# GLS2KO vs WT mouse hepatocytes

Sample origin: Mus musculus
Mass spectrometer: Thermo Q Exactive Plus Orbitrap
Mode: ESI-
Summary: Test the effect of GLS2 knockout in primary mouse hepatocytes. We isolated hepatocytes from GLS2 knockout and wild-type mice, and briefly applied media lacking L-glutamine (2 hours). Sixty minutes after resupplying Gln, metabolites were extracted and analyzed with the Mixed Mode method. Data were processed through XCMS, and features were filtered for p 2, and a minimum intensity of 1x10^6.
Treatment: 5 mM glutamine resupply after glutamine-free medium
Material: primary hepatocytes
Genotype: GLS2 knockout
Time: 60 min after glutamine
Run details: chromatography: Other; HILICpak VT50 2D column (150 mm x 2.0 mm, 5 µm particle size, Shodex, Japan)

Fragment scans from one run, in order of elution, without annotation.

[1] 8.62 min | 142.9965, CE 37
68.0781 [21]
75.0089 [100]
103.9086 [23]
121.0967 [22]

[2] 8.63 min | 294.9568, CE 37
126.9053 [100]
294.9568 [3]

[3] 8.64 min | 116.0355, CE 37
52.0894 [90]
62.8770 [90]
106.4492 [87]
116.0360 [100]

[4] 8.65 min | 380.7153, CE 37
126.9054 [100]
145.0624 [6]
380.7158 [12]

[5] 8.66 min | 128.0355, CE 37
52.6533 [3]
70.4614 [30]
97.3902 [5]
128.0356 [100]

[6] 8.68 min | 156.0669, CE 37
56.6222 [13]
72.2591 [16]
76.7146 [18]
86.0451 [17]
123.7785 [14]
139.1075 [16]
141.6179 [14]
156.0674 [100]

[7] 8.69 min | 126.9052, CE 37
126.9054 [100]

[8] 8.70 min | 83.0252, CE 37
65.1389 [9]
73.8846 [7]
83.0253 [100]

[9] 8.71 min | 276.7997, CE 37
126.9052 [100]
276.7998 [83]

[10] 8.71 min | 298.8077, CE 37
67.1610 [41]
76.4815 [49]
76.5445 [40]
83.6575 [47]
126.9053 [100]
139.9746 [44]
163.6955 [42]
181.9155 [41]

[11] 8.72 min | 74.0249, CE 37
52.3987 [12]
72.3554 [17]
72.3590 [17]
74.0248 [100]

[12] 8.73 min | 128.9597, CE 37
65.8803 [100]
